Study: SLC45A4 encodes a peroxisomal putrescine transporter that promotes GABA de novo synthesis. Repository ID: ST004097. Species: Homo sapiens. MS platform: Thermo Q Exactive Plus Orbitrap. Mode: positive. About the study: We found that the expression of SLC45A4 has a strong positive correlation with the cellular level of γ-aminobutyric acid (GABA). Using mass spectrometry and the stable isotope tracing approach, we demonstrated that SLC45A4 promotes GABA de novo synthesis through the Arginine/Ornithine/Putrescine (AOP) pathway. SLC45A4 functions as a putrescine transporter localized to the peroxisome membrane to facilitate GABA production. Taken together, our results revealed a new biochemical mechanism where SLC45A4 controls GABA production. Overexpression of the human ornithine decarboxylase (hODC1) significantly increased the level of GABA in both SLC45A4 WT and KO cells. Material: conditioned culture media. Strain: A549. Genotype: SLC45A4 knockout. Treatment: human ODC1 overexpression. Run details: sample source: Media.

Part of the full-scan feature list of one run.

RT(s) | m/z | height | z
419 | 120.066 | 1.9e6 | 1
419 | 383.204 | 1.7e6 | 1
426 | 162.907 | 3.1e5 | -
438 | 365.106 | 4.7e5 | 1
444 | 131.118 | 4.0e5 | -
447 | 378.249 | 1.5e6 | -
447 | 166.053 | 4.2e5 | -
450 | 147.133 | 3.2e5 | -
450 | 84.045 | 8.8e6 | -
450 | 171.076 | 1.2e6 | 1
450 | 149.081 | 7.2e5 | -
451 | 169.058 | 1.4e7 | 1
451 | 101.071 | 2.7e6 | -
451 | 151.048 | 6.9e5 | 1
451 | 152.032 | 5.4e5 | -
451 | 315.128 | 4.4e5 | -
452 | 130.050 | 3.7e7 | 1
452 | 147.076 | 1.0e8 | 1
452 | 337.110 | 5.4e5 | 1
452 | 85.048 | 4.2e5 | -
452 | 148.074 | 7.9e5 | -
453 | 185.032 | 1.1e6 | -
453 | 191.040 | 1.8e6 | 1
453 | 359.091 | 3.2e5 | -
453 | 419.275 | 3.6e5 | -
455 | 379.252 | 3.2e5 | -
462 | 106.050 | 8.3e5 | 1
470 | 155.043 | 5.1e5 | -
471 | 133.061 | 4.1e6 | 1
471 | 177.025 | 5.8e5 | -
472 | 87.056 | 3.3e5 | -
498 | 181.994 | 5.1e5 | -
504 | 225.148 | 5.7e5 | -
512 | 111.056 | 3.3e5 | -
518 | 128.954 | 3.8e5 | -
524 | 154.072 | 6.9e5 | -
524 | 157.134 | 2.1e6 | 1
525 | 84.045 | 1.7e6 | 1
525 | 208.044 | 5.1e5 | -
526 | 148.060 | 2.4e7 | 1
526 | 130.050 | 3.2e6 | 1
526 | 149.064 | 1.4e6 | 1
526 | 156.077 | 2.4e6 | -
526 | 192.024 | 1.0e6 | 1
526 | 176.139 | 3.8e5 | -
526 | 102.055 | 7.4e5 | 1
528 | 129.102 | 4.4e5 | -
535 | 134.045 | 5.8e5 | 1
555 | 128.954 | 3.6e5 | -
570 | 147.076 | 1.3e6 | -
570 | 130.050 | 5.0e5 | -
571 | 142.939 | 1.3e6 | -
571 | 361.222 | 9.8e5 | -
571 | 89.035 | 9.3e5 | -
571 | 262.888 | 6.8e5 | -
571 | 360.181 | 4.0e5 | 1
571 | 343.154 | 3.3e5 | 1
573 | 257.933 | 4.3e5 | -
578 | 276.119 | 1.6e6 | 1
581 | 112.051 | 8.8e5 | -
591 | 383.204 | 1.3e6 | -
605 | 241.031 | 3.6e5 | -
617 | 181.994 | 4.1e5 | -
644 | 176.122 | 3.6e5 | -
647 | 175.119 | 5.5e6 | -
647 | 181.139 | 5.5e7 | -
648 | 180.136 | 2.3e6 | -
648 | 203.121 | 1.3e6 | -
648 | 130.098 | 8.5e5 | 1
648 | 225.103 | 3.0e5 | -
648 | 182.136 | 7.7e5 | -
648 | 127.098 | 4.0e5 | -
648 | 419.275 | 3.3e5 | -
649 | 132.115 | 4.2e6 | -
649 | 179.124 | 3.3e5 | -
649 | 151.109 | 6.1e5 | -
649 | 117.104 | 1.1e6 | -
650 | 135.114 | 9.4e6 | -
650 | 134.130 | 9.8e5 | -
650 | 134.111 | 3.1e5 | -
650 | 74.079 | 1.0e6 | -
671 | 139.135 | 2.3e6 | 1
671 | 138.114 | 8.8e5 | -
671 | 121.088 | 4.7e5 | -
674 | 117.104 | 4.0e5 | -
677 | 122.108 | 9.1e5 | -
677 | 117.104 | 3.5e5 | -
688 | 130.086 | 5.6e5 | 1
690 | 147.113 | 2.0e6 | 1
695 | 84.081 | 4.0e5 | -
696 | 102.092 | 3.0e5 | -
760 | 257.100 | 3.1e5 | -
788 | 88.051 | 3.5e6 | -
926 | 128.954 | 3.8e5 | -
937 | 113.108 | 3.4e5 | -
937 | 165.051 | 1.0e6 | 1
941 | 343.145 | 1.1e6 | 2
941 | 209.102 | 4.0e5 | -
941 | 270.155 | 3.0e5 | -
941 | 106.087 | 3.7e5 | -
942 | 208.044 | 3.7e5 | -
943 | 118.087 | 7.9e6 | 1
943 | 388.254 | 3.2e5 | -
943 | 130.061 | 6.2e5 | -
943 | 139.050 | 3.3e5 | -
943 | 133.097 | 3.1e5 | -
944 | 74.097 | 1.3e6 | -
945 | 122.081 | 1.7e6 | -
945 | 252.144 | 3.4e5 | -
949 | 87.045 | 3.7e5 | -
949 | 186.062 | 3.2e5 | -
950 | 104.071 | 6.3e5 | -
950 | 134.081 | 3.7e5 | -
953 | 156.077 | 4.7e5 | -
953 | 116.071 | 4.0e5 | -
953 | 136.062 | 3.2e5 | -
954 | 142.948 | 4.9e5 | -
963 | 344.228 | 5.5e5 | -
973 | 340.248 | 4.2e5 | -
976 | 156.040 | 4.5e5 | -
976 | 327.141 | 4.2e5 | 1
984 | 166.107 | 4.6e5 | -
992 | 144.982 | 5.4e5 | -
1004 | 312.253 | 1.1e6 | -
1030 | 168.123 | 1.4e6 | -
1030 | 88.076 | 5.1e5 | -
1052 | 89.060 | 3.2e5 | -
1058 | 300.202 | 7.6e5 | -
1069 | 151.097 | 3.1e6 | -
1069 | 212.149 | 6.5e5 | -
1071 | 239.128 | 5.0e5 | -
1072 | 100.076 | 4.0e5 | -
1075 | 371.316 | 6.3e5 | 1
1075 | 388.342 | 4.5e5 | 1
1075 | 391.284 | 3.5e5 | 1
1080 | 419.316 | 4.5e5 | 1
1080 | 122.097 | 1.4e6 | 1
1083 | 138.091 | 4.4e5 | -
1089 | 383.204 | 9.7e5 | -
1103 | 680.480 | 4.6e5 | 1
1115 | 647.459 | 5.4e5 | 1
1142 | 310.201 | 5.4e5 | -
1192 | 178.123 | 3.4e5 | -
1200 | 102.128 | 1.3e6 | -
1201 | 116.107 | 3.3e5 | -
1223 | 154.072 | 3.8e5 | -
1233 | 88.113 | 2.1e6 | -
1244 | 88.051 | 2.5e6 | -
1285 | 115.087 | 1.6e6 | -
1300 | 419.275 | 9.9e5 | -
1302 | 176.139 | 4.8e5 | -
